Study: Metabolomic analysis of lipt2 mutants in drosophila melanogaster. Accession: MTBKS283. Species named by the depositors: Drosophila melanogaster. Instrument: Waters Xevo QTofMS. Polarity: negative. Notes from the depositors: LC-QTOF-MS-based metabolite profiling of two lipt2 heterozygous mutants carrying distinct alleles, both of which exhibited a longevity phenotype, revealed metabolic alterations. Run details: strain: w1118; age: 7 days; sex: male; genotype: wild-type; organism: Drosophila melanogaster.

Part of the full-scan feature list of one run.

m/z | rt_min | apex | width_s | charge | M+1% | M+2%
730.471 | 15.00 | 3.7e1 | 4 | - | - | -
877.480 | 15.00 | 3.5e1 | 4 | - | - | -
781.489 | 15.01 | 1.4e2 | 5 | - | - | -
717.473 | 15.01 | 1.1e2 | 4 | - | - | -
719.477 | 15.01 | 2.6e1 | 5 | - | - | -
831.504 | 15.02 | 2.6e2 | 3 | 1 | 58 | -
743.491 | 15.04 | 2.9e2 | 3 | - | - | -
459.328 | 15.04 | 7.3e1 | 4 | - | - | -
756.487 | 15.04 | 5.5e1 | 4 | - | - | -
857.526 | 15.05 | 3.2e2 | 4 | 1 | 49 | -
134.894 | 15.06 | 6.8e1 | 11 | - | - | -
583.371 | 15.06 | 1.7e1 | 4 | - | - | -
782.497 | 15.07 | 1.9e2 | 3 | - | - | -
770.505 | 15.07 | 1.8e2 | 3 | 1 | 27 | -
591.281 | 15.08 | 2.5e2 | 3 | 1 | 52 | -
201.859 | 15.08 | 6.6e1 | 8 | - | - | -
808.498 | 15.08 | 6.0e1 | 3 | - | - | -
505.332 | 15.09 | 2.8e1 | 4 | - | - | -
833.521 | 15.11 | 3.3e2 | 4 | 1 | 53 | -
719.488 | 15.11 | 1.7e2 | 3 | 1 | 43 | -
232.866 | 15.11 | 3.1e1 | 8 | - | - | -
819.426 | 15.11 | 2.8e1 | 3 | - | - | -
758.498 | 15.12 | 1.6e2 | 3 | 1 | 49 | -
846.432 | 15.13 | 6.6e1 | 3 | - | - | -
339.327 | 15.14 | 5.3e1 | 3 | - | - | -
228.875 | 15.14 | 4.2e1 | 11 | - | - | -
745.504 | 15.15 | 6.1e2 | 5 | 1 | 47 | -
200.859 | 15.15 | 4.0e2 | 12 | - | - | -
230.869 | 15.15 | 3.6e2 | 14 | 1 | 20 | -
859.537 | 15.15 | 2.7e2 | 4 | 1 | 55 | -
784.519 | 15.15 | 1.7e2 | 6 | 1 | 57 | -
161.913 | 15.15 | 1.0e2 | 10 | - | - | -
198.864 | 15.15 | 5.4e1 | 9 | - | - | -
771.519 | 15.16 | 1.1e3 | 3 | 1 | 46 | 13
495.306 | 15.16 | 2.9e2 | 4 | 1 | 34 | 34
522.322 | 15.16 | 8.5e1 | 5 | - | - | -
806.498 | 15.16 | 2.2e1 | 4 | - | - | -
100.933 | 15.18 | 1.9e3 | 4 | 1 | 13 | 5
130.944 | 15.18 | 1.6e3 | 4 | 1 | 13 | 4
459.327 | 15.18 | 2.6e2 | 4 | 1 | 39 | 10
491.355 | 15.18 | 1.4e2 | 4 | - | - | -
98.939 | 15.18 | 9.9e1 | 4 | - | - | -
199.171 | 15.18 | 9.6e1 | 3 | - | - | -
128.948 | 15.18 | 9.2e1 | 4 | - | - | -
89.024 | 15.18 | 5.6e1 | 4 | - | - | -
699.481 | 15.18 | 4.9e1 | 4 | 1 | 57 | -
115.918 | 15.18 | 2.6e1 | 5 | - | - | -
449.306 | 15.18 | 1.9e1 | 5 | - | - | -
480.361 | 15.19 | 3.2e1 | 4 | - | - | -
479.358 | 15.20 | 6.1e1 | 9 | - | - | -
541.414 | 15.23 | 5.9e1 | 4 | 1 | 34 | -
256.239 | 15.23 | 2.7e1 | 13 | - | - | -
91.001 | 15.23 | 1.6e1 | 8 | - | - | -
760.509 | 15.25 | 5.0e1 | 4 | - | - | -
835.538 | 15.25 | 4.1e1 | 4 | - | - | -
284.270 | 15.25 | 3.8e1 | 8 | - | - | -
460.330 | 15.25 | 1.8e1 | 11 | - | - | -
786.531 | 15.28 | 1.9e2 | 3 | 1 | 44 | -
861.553 | 15.28 | 4.4e1 | 5 | - | - | -
772.510 | 15.29 | 2.5e1 | 4 | - | - | -
591.287 | 15.29 | 2.1e1 | 4 | - | - | -
284.272 | 15.30 | 4.2e1 | 10 | - | - | -
255.233 | 15.32 | 1.4e2 | 12 | - | - | -
279.235 | 15.32 | 5.7e1 | 22 | 1 | 16 | -
281.248 | 15.32 | 2.9e1 | 13 | 1 | 31 | -
710.475 | 15.33 | 8.0e1 | 4 | - | - | -
631.481 | 15.33 | 3.1e1 | 6 | - | - | -
142.021 | 15.33 | 2.7e1 | 34 | - | - | -
197.003 | 15.33 | 1.8e1 | 7 | - | - | -
507.353 | 15.34 | 9.3e1 | 4 | - | - | -
762.529 | 15.36 | 1.2e2 | 4 | 1 | 50 | -
749.520 | 15.36 | 7.8e1 | 4 | - | - | -
699.474 | 15.36 | 3.0e1 | 6 | - | - | -
119.037 | 15.36 | 2.6e1 | 5 | - | - | -
491.362 | 15.36 | 1.7e1 | 5 | - | - | -
393.376 | 15.38 | 2.8e1 | 4 | - | - | -
736.501 | 15.39 | 1.4e2 | 6 | 1 | 50 | -
529.417 | 15.39 | 6.1e1 | 3 | - | - | -
544.430 | 15.40 | 2.4e1 | 4 | - | - | -
686.480 | 15.41 | 4.3e2 | 3 | 1 | 37 | -
774.533 | 15.41 | 2.9e2 | 4 | 1 | 41 | 13
788.545 | 15.41 | 2.4e2 | 4 | 1 | 52 | 17
491.355 | 15.43 | 2.9e1 | 3 | - | - | -
712.494 | 15.47 | 7.2e2 | 4 | 1 | 51 | 13
814.563 | 15.47 | 2.8e2 | 3 | 1 | 49 | -
800.547 | 15.47 | 2.2e2 | 4 | 1 | 44 | -
802.567 | 15.48 | 2.7e1 | 7 | - | - | -
780.477 | 15.49 | 2.7e1 | 4 | - | - | -
738.510 | 15.54 | 1.0e3 | 3 | 1 | 50 | 13
840.581 | 15.54 | 2.5e2 | 3 | 1 | 59 | 19
826.563 | 15.54 | 2.0e2 | 4 | 1 | 49 | -
700.492 | 15.54 | 2.0e1 | 6 | 1 | 61 | -
256.236 | 15.55 | 2.0e1 | 20 | - | - | -
806.495 | 15.56 | 3.4e1 | 4 | - | - | -
523.438 | 15.58 | 3.2e2 | 4 | 1 | 33 | -
100.934 | 15.58 | 2.4e2 | 4 | - | - | -
130.944 | 15.58 | 1.9e2 | 4 | 1 | 15 | 5
509.421 | 15.58 | 1.5e2 | 4 | - | - | -
101.932 | 15.58 | 4.2e1 | 6 | - | - | -
500.396 | 15.58 | 1.9e1 | 3 | - | - | -
128.002 | 15.58 | 1.8e1 | 8 | - | - | -
790.573 | 15.61 | 1.5e2 | 6 | - | - | -
685.523 | 15.61 | 1.6e1 | 4 | - | - | -
688.496 | 15.62 | 3.5e2 | 4 | 1 | 45 | -
776.549 | 15.62 | 1.6e2 | 4 | 1 | 51 | -
790.561 | 15.62 | 1.6e2 | 6 | 1 | 48 | 16
558.449 | 15.65 | 1.7e1 | 4 | - | - | -
683.502 | 15.65 | 1.7e1 | 6 | 1 | 54 | -
714.512 | 15.69 | 5.5e2 | 6 | 1 | 44 | 13
816.581 | 15.69 | 2.0e2 | 5 | 1 | 57 | 15
802.566 | 15.69 | 1.8e2 | 5 | 1 | 51 | -
782.493 | 15.69 | 2.5e1 | 6 | - | - | -
597.467 | 15.69 | 2.3e1 | 5 | - | - | -
284.273 | 15.72 | 2.3e1 | 5 | - | - | -
740.526 | 15.74 | 8.6e2 | 4 | 1 | 47 | 13
828.579 | 15.74 | 1.1e2 | 5 | - | - | -
842.595 | 15.75 | 1.4e2 | 4 | 1 | 48 | 15
808.506 | 15.75 | 3.3e1 | 6 | 1 | 50 | -
623.499 | 15.75 | 2.4e1 | 2 | - | - | -
728.529 | 15.81 | 1.8e1 | 4 | - | - | -
697.529 | 15.82 | 3.5e1 | 10 | - | - | -
119.034 | 15.82 | 3.3e1 | 6 | - | - | -
459.332 | 15.84 | 4.2e1 | 15 | 1 | 41 | 17
699.503 | 15.84 | 2.1e1 | 8 | - | - | -
256.245 | 15.88 | 2.7e1 | 4 | - | - | -
131.944 | 15.88 | 2.0e1 | 6 | - | - | -
505.327 | 15.88 | 2.0e1 | 12 | - | - | -
465.355 | 15.88 | 1.8e1 | 8 | - | - | -
113.989 | 15.88 | 1.6e1 | 12 | - | - | -
460.333 | 15.90 | 2.1e1 | 6 | - | - | -
280.237 | 15.90 | 1.8e1 | 3 | - | - | -
180.972 | 15.90 | 1.7e1 | 11 | - | - | -
804.588 | 15.92 | 4.9e1 | 4 | - | - | -
716.530 | 15.95 | 1.6e2 | 6 | 1 | 34 | -
818.598 | 15.95 | 5.3e1 | 6 | 1 | 26 | -
142.019 | 15.95 | 3.2e1 | 14 | - | - | -
223.023 | 15.95 | 1.7e1 | 8 | - | - | -
830.595 | 15.98 | 2.9e1 | 4 | 1 | 56 | -
742.542 | 15.99 | 1.6e2 | 5 | 1 | 51 | 13
844.612 | 16.00 | 2.2e1 | 6 | - | - | -
711.543 | 16.04 | 3.8e1 | 11 | 1 | 55 | -
102.952 | 16.04 | 1.8e1 | 5 | - | - | -
91.004 | 16.05 | 2.1e1 | 17 | - | - | -
209.005 | 16.09 | 1.9e1 | 14 | - | - | -
128.950 | 16.10 | 2.4e1 | 14 | - | - | -
505.345 | 16.10 | 2.1e1 | 7 | - | - | -
197.006 | 16.10 | 1.7e1 | 16 | - | - | -
142.023 | 16.11 | 3.3e1 | 6 | - | - | -
248.963 | 16.12 | 3.4e1 | 9 | - | - | -
131.946 | 16.13 | 3.5e1 | 8 | - | - | -
637.505 | 16.13 | 2.7e1 | 4 | - | - | -
180.970 | 16.14 | 1.9e1 | 5 | - | - | -
651.529 | 16.16 | 1.8e1 | 5 | - | - | -
209.010 | 16.18 | 1.9e1 | 7 | - | - | -
128.005 | 16.19 | 2.6e1 | 32 | - | - | -
663.527 | 16.19 | 2.2e1 | 5 | - | - | -
316.957 | 16.19 | 1.7e1 | 9 | - | - | -
459.330 | 16.20 | 3.4e1 | 7 | - | - | -
223.021 | 16.21 | 2.0e1 | 17 | - | - | -
698.555 | 16.21 | 1.7e1 | 6 | - | - | -
281.249 | 16.24 | 3.7e1 | 22 | - | - | -
284.269 | 16.26 | 5.4e1 | 17 | - | - | -
280.238 | 16.26 | 1.7e1 | 16 | - | - | -
698.555 | 16.26 | 1.7e1 | 6 | - | - | -
199.173 | 16.27 | 4.6e1 | 4 | - | - | -
256.239 | 16.30 | 3.2e1 | 27 | - | - | -
697.549 | 16.30 | 2.0e1 | 14 | - | - | -
180.974 | 16.41 | 2.1e1 | 8 | - | - | -
528.456 | 16.43 | 3.0e1 | 6 | - | - | -
527.446 | 16.44 | 1.0e2 | 5 | 1 | 38 | -
255.234 | 16.47 | 1.6e2 | 55 | - | - | -
128.005 | 16.47 | 2.1e1 | 19 | - | - | -
223.025 | 16.47 | 1.7e1 | 8 | - | - | -
99.008 | 16.48 | 3.2e1 | 49 | - | - | -
209.007 | 16.48 | 2.0e1 | 6 | - | - | -
131.946 | 16.49 | 3.6e1 | 17 | - | - | -
639.520 | 16.49 | 1.9e1 | 5 | - | - | -
234.981 | 16.49 | 1.7e1 | 8 | - | - | -
199.171 | 16.53 | 4.6e1 | 24 | - | - | -
248.969 | 16.53 | 3.1e1 | 5 | - | - | -
316.956 | 16.54 | 1.7e1 | 16 | - | - | -
234.986 | 16.54 | 1.7e1 | 6 | - | - | -
279.234 | 16.55 | 7.7e1 | 27 | - | - | -
284.270 | 16.56 | 5.2e1 | 20 | - | - | -
591.291 | 16.58 | 1.9e1 | 6 | - | - | -
281.254 | 16.60 | 3.7e1 | 6 | - | - | -
459.328 | 16.60 | 3.3e1 | 7 | - | - | -
112.986 | 16.66 | 3.7e2 | 60 | 1 | 5 | -
89.025 | 16.66 | 2.8e1 | 19 | - | - | -
119.036 | 16.67 | 4.1e1 | 9 | - | - | -
102.956 | 16.67 | 2.6e1 | 8 | - | - | -
180.975 | 16.67 | 2.5e1 | 5 | - | - | -
125.046 | 16.68 | 4.7e1 | 5 | - | - | -
127.002 | 16.69 | 1.4e3 | 5 | 1 | 4 | -
59.015 | 16.69 | 4.4e2 | 5 | 1 | 4 | -
100.934 | 16.69 | 3.3e2 | 41 | - | - | -
305.026 | 16.69 | 3.3e2 | 4 | - | - | -
130.945 | 16.69 | 2.9e2 | 42 | - | - | -
359.002 | 16.69 | 6.7e1 | 3 | - | - | -
101.934 | 16.69 | 5.2e1 | 6 | - | - | -
262.982 | 16.69 | 3.0e1 | 10 | - | - | -
141.349 | 16.69 | 2.1e1 | 4 | - | - | -
141.016 | 16.70 | 4.7e3 | 4 | - | - | -
223.021 | 16.70 | 4.1e2 | 3 | 1 | 3 | -
291.009 | 16.70 | 2.0e2 | 3 | - | - | -
209.006 | 16.70 | 1.5e2 | 4 | - | - | -
373.010 | 16.70 | 1.4e2 | 3 | - | - | -
194.992 | 16.70 | 3.8e1 | 3 | - | - | -
508.997 | 16.70 | 2.6e1 | 5 | - | - | -
141.898 | 16.70 | 1.7e1 | 3 | - | - | -
143.022 | 16.72 | 4.2e1 | 6 | - | - | -
156.991 | 16.73 | 3.1e2 | 3 | - | - | -
142.976 | 16.73 | 1.1e2 | 4 | 1 | 11 | -
299.005 | 16.76 | 8.8e1 | 4 | - | - | -
220.999 | 16.76 | 4.4e1 | 5 | - | - | -
313.986 | 16.76 | 1.7e1 | 3 | - | - | -
217.004 | 16.77 | 1.5e3 | 5 | 1 | 8 | -
374.992 | 16.77 | 2.5e2 | 4 | - | - | -
360.977 | 16.77 | 1.9e2 | 5 | - | - | -
389.971 | 16.77 | 7.7e1 | 6 | - | - | -
174.960 | 16.77 | 4.0e1 | 4 | - | - | -
456.993 | 16.77 | 3.0e1 | 5 | - | - | -
472.966 | 16.77 | 2.2e1 | 3 | - | - | -
270.977 | 16.77 | 1.8e1 | 5 | - | - | -
188.972 | 16.79 | 1.8e2 | 6 | - | - | -
284.991 | 16.79 | 4.5e1 | 5 | - | - | -
504.948 | 16.79 | 3.0e1 | 4 | - | - | -
202.988 | 16.80 | 6.7e2 | 6 | 1 | 8 | -
346.959 | 16.80 | 7.9e1 | 5 | - | - | -
332.943 | 16.80 | 2.9e1 | 4 | - | - | -
173.975 | 16.82 | 6.3e1 | 10 | - | - | -
217.967 | 16.83 | 1.5e2 | 6 | - | - | -
231.980 | 16.84 | 3.3e2 | 8 | - | - | -
173.973 | 16.84 | 7.2e1 | 5 | - | - | -
203.948 | 16.84 | 5.0e1 | 6 | - | - | -
159.959 | 16.84 | 4.0e1 | 6 | - | - | -
398.964 | 16.84 | 2.0e1 | 8 | - | - | -
313.981 | 16.86 | 1.8e1 | 4 | - | - | -
230.953 | 16.89 | 4.3e1 | 6 | - | - | -
172.944 | 16.89 | 2.0e1 | 10 | - | - | -
126.957 | 16.89 | 1.6e1 | 6 | - | - | -
240.972 | 16.90 | 3.4e2 | 8 | 1 | 8 | 55
168.949 | 16.90 | 5.4e1 | 6 | - | - | -
228.953 | 16.90 | 4.7e1 | 10 | - | - | -
230.949 | 16.90 | 3.1e1 | 6 | - | - | -
214.935 | 16.90 | 2.0e1 | 6 | - | - | -
244.968 | 16.92 | 1.5e2 | 9 | 1 | 9 | -
182.966 | 16.92 | 1.3e2 | 8 | - | - | -
184.962 | 16.92 | 7.6e1 | 8 | 1 | 20 | 74
212.939 | 16.92 | 3.7e1 | 5 | - | - | -
124.961 | 16.92 | 3.5e1 | 6 | - | - | -
170.948 | 16.92 | 3.1e1 | 4 | - | - | -
185.960 | 16.92 | 2.1e1 | 4 | - | - | -
214.940 | 16.92 | 2.0e1 | 9 | - | - | -
110.944 | 16.92 | 1.7e1 | 8 | - | - | -
158.927 | 16.92 | 1.6e1 | 4 | - | - | -
154.935 | 16.94 | 2.6e1 | 6 | - | - | -
234.978 | 16.95 | 2.3e1 | 6 | - | - | -
127.005 | 16.97 | 5.3e1 | 6 | - | - | -
188.971 | 17.05 | 2.0e1 | 15 | - | - | -
202.989 | 17.24 | 4.3e1 | 23 | - | - | -
142.978 | 17.25 | 1.7e1 | 10 | - | - | -
112.986 | 17.26 | 3.5e1 | 50 | - | - | -
188.971 | 17.31 | 2.1e1 | 4 | - | - | -
156.989 | 17.42 | 2.7e1 | 3 | - | - | -
142.972 | 17.56 | 1.6e1 | 5 | - | - | -
240.974 | 17.66 | 1.9e1 | 5 | - | - | -
142.975 | 17.73 | 1.7e1 | 5 | - | - | -
202.987 | 17.74 | 3.8e1 | 20 | - | - | -
127.002 | 17.96 | 4.9e1 | 13 | - | - | -
202.987 | 18.01 | 2.6e1 | 10 | - | - | -
142.975 | 18.05 | 2.0e1 | 7 | - | - | -
240.971 | 18.10 | 1.6e1 | 8 | - | - | -
156.992 | 18.14 | 5.2e1 | 53 | - | - | -
217.004 | 18.27 | 8.4e1 | 41 | - | - | -
118.919 | 18.28 | 1.8e1 | 38 | - | - | -
202.989 | 18.37 | 3.4e1 | 8 | - | - | -
240.972 | 18.40 | 1.6e1 | 7 | - | - | -
119.036 | 18.42 | 2.2e1 | 21 | - | - | -
202.983 | 18.51 | 2.6e1 | 5 | - | - | -
142.975 | 18.55 | 1.8e1 | 10 | - | - | -
142.970 | 18.57 | 1.7e1 | 4 | - | - | -
217.001 | 18.64 | 6.6e1 | 7 | - | - | -
202.988 | 18.64 | 2.9e1 | 11 | - | - | -
217.004 | 18.72 | 8.6e1 | 87 | - | - | -
142.976 | 18.73 | 1.7e1 | 3 | - | - | -
202.986 | 18.77 | 3.0e1 | 7 | - | - | -
119.033 | 18.78 | 2.4e1 | 9 | - | - | -
118.921 | 18.85 | 1.9e1 | 10 | - | - | -
119.037 | 18.93 | 2.5e1 | 8 | - | - | -
112.987 | 19.07 | 2.5e1 | 82 | - | - | -
202.990 | 19.21 | 3.2e1 | 25 | - | - | -
119.035 | 19.24 | 2.1e1 | 17 | - | - | -
202.988 | 19.28 | 3.2e1 | 15 | - | - | -
119.037 | 19.38 | 2.3e1 | 6 | - | - | -
119.035 | 19.54 | 2.4e1 | 7 | - | - | -
202.989 | 19.74 | 3.2e1 | 19 | - | - | -
112.984 | 19.74 | 2.5e1 | 5 | - | - | -
119.035 | 19.76 | 2.5e1 | 13 | - | - | -
